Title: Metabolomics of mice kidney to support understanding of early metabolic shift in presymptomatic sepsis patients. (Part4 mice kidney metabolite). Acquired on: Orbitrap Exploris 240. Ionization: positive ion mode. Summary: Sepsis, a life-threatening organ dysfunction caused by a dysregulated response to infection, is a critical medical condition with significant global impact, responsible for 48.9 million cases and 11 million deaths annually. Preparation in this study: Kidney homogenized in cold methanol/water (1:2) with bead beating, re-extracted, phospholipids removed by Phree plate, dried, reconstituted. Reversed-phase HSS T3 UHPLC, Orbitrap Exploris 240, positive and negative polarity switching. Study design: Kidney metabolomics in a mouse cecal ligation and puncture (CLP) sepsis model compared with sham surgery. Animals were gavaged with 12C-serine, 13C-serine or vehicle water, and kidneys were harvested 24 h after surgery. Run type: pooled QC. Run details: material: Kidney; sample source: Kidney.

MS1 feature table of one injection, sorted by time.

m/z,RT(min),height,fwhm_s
544.765,5.86,6.3e5,3
478.251,5.86,4.6e5,3
416.287,5.86,4.3e5,3
500.233,5.86,4.0e5,3
549.308,5.86,3.4e5,3
373.244,5.86,3.4e5,3
583.685,5.86,3.3e5,3
572.259,5.86,3.0e5,3
607.331,5.86,2.5e5,3
296.158,5.86,2.5e5,3
320.164,5.86,2.5e5,3
87.044,5.87,1.0e6,3
401.287,5.87,6.1e5,4
133.049,5.87,5.7e5,3
101.023,5.87,5.3e5,3
423.236,5.87,5.3e5,3
155.031,5.87,5.2e5,3
584.339,5.87,4.4e5,3
428.252,5.87,3.1e5,5
435.281,5.87,2.7e5,4
608.692,5.87,2.5e5,3
255.132,5.88,1.7e6,4
290.171,5.88,1.1e6,3
326.169,5.88,9.6e5,3
300.217,5.88,8.4e5,3
312.153,5.88,8.2e5,3
306.145,5.88,7.3e5,3
585.851,5.88,5.9e5,3
502.298,5.88,5.5e5,3
493.288,5.88,5.0e5,3
451.733,5.88,4.2e5,3
389.239,5.88,4.1e5,3
550.807,5.88,3.4e5,3
286.176,5.88,3.1e5,3
599.831,5.88,2.9e5,3
522.304,5.90,1.2e6,3
359.229,5.90,9.5e5,3
215.139,5.90,9.2e5,4
499.255,5.90,7.7e5,5
256.850,5.90,7.3e5,3
442.303,5.90,5.6e5,3
726.834,5.90,3.8e5,3
692.373,5.90,3.6e5,3
375.260,5.90,2.7e5,4
424.699,5.90,2.5e5,2
556.346,5.90,2.4e5,3
331.198,5.91,1.0e6,3
281.099,5.91,5.6e5,3
488.211,5.91,3.8e5,4
677.706,5.91,3.7e5,4
393.212,5.91,3.7e5,3
353.180,5.91,3.5e5,3
453.234,5.91,3.4e5,3
269.160,5.91,3.1e5,3
369.175,5.91,3.0e5,3
318.203,5.91,2.6e5,3
253.128,5.92,1.7e6,3
407.185,5.92,8.5e5,3
451.259,5.92,4.4e5,3
512.745,5.92,3.9e5,3
270.155,5.92,3.9e5,3
347.192,5.92,3.6e5,5
566.294,5.92,3.1e5,3
414.237,5.92,3.0e5,5
254.094,5.92,2.9e5,3
437.251,5.92,2.6e5,3
607.855,5.92,2.6e5,3
308.197,5.93,1.4e6,3
350.171,5.93,5.6e5,3
242.666,5.93,5.5e5,2
481.743,5.93,4.8e5,3
509.955,5.93,4.6e5,3
393.726,5.93,3.5e5,3
487.782,5.93,3.4e5,2
785.143,5.93,3.1e5,3
589.108,5.93,2.8e5,3
85.065,5.93,2.8e5,3
258.170,5.93,2.7e5,3
276.180,5.93,2.7e5,3
457.775,5.93,2.6e5,2
344.211,5.94,1.7e6,3
300.099,5.94,1.0e6,2
394.744,5.94,5.9e5,3
584.839,5.94,4.8e5,3
268.184,5.94,4.8e5,3
393.266,5.94,4.7e5,3
345.145,5.94,3.4e5,3
428.287,5.94,2.9e5,3
261.090,5.94,2.8e5,3
159.102,5.94,2.7e5,3
548.634,5.94,2.6e5,3
264.188,5.94,2.5e5,3
253.152,5.95,1.4e6,3
461.334,5.95,8.1e5,3
755.077,5.95,7.2e5,3
313.122,5.95,6.3e5,3
237.123,5.95,5.1e5,3
566.811,5.95,4.8e5,3
388.219,5.95,4.7e5,3
566.560,5.95,4.4e5,3
552.969,5.95,3.7e5,3
393.225,5.95,3.7e5,4
579.327,5.95,3.0e5,3
614.807,5.95,2.8e5,3
351.693,5.96,1.6e6,3
361.198,5.96,1.1e6,3
199.144,5.96,7.8e5,3
310.174,5.96,7.5e5,3
373.281,5.96,4.9e5,7
580.692,5.96,4.9e5,3
666.362,5.96,4.7e5,3
426.235,5.96,4.6e5,3
526.362,5.96,3.8e5,4
657.320,5.96,3.1e5,3
735.056,5.96,2.9e5,3
246.145,5.97,1.0e6,3
831.421,5.97,8.3e5,3
473.572,5.97,6.8e5,3
293.190,5.97,5.7e5,5
283.126,5.97,5.2e5,3
709.856,5.97,5.1e5,3
425.251,5.97,4.8e5,3
702.379,5.97,4.7e5,3
460.276,5.97,4.2e5,3
268.127,5.97,4.2e5,3
406.243,5.97,3.2e5,4
853.403,5.97,3.0e5,3
334.161,5.97,2.7e5,3
185.128,5.97,2.7e5,3
572.313,5.97,2.6e5,3
335.188,5.99,6.0e5,3
542.042,5.99,5.2e5,3
542.293,5.99,5.1e5,3
332.218,5.99,4.9e5,3
722.387,5.99,4.8e5,3
503.793,5.99,4.7e5,3
601.336,5.99,3.5e5,4
503.543,5.99,3.4e5,3
541.792,5.99,3.0e5,3
444.293,5.99,2.7e5,5
405.271,6.00,2.0e6,3
462.238,6.00,1.4e6,3
576.020,6.00,1.1e6,3
580.620,6.00,9.6e5,3
256.175,6.00,9.5e5,3
255.132,6.00,9.3e5,3
133.086,6.00,7.0e5,3
658.342,6.00,4.6e5,3
215.139,6.00,4.4e5,3
120.065,6.00,3.7e5,3
188.092,6.00,3.7e5,3
870.427,6.00,3.3e5,3
274.212,6.01,1.6e6,3
538.811,6.01,1.4e6,3
364.755,6.01,9.3e5,3
251.106,6.01,7.2e5,3
359.229,6.01,5.7e5,3
519.787,6.01,2.8e5,3
533.258,6.01,2.6e5,3
267.134,6.02,1.6e6,3
219.134,6.02,1.4e6,3
304.187,6.02,8.7e5,3
317.179,6.02,8.1e5,4
401.287,6.02,5.0e5,3
326.169,6.02,4.8e5,4
351.243,6.02,4.5e5,3
229.118,6.02,4.5e5,3
269.111,6.02,4.2e5,3
439.224,6.02,4.1e5,5
695.068,6.02,4.0e5,3
201.123,6.02,3.9e5,3
241.116,6.02,3.3e5,3
626.110,6.02,3.2e5,3
171.113,6.02,3.0e5,4
625.607,6.02,2.5e5,3
373.245,6.03,2.1e6,3
302.207,6.03,1.1e6,3
575.818,6.03,8.1e5,3
648.689,6.03,7.4e5,3
581.869,6.03,6.1e5,3
455.741,6.03,4.9e5,3
384.214,6.03,3.6e5,3
474.292,6.03,3.4e5,4
486.254,6.03,3.0e5,3
728.874,6.03,2.9e5,3
324.190,6.03,2.8e5,3
653.797,6.03,2.8e5,3
296.158,6.04,8.8e5,3
434.249,6.04,5.2e5,3
553.801,6.04,4.6e5,3
313.186,6.04,3.1e5,8
636.891,6.04,3.0e5,3
728.096,6.04,2.6e5,3
526.827,6.04,2.6e5,3
570.697,6.05,1.1e6,3
292.133,6.05,9.6e5,3
451.267,6.05,7.7e5,3
570.349,6.05,5.2e5,3
257.093,6.05,4.7e5,5
421.219,6.05,4.4e5,2
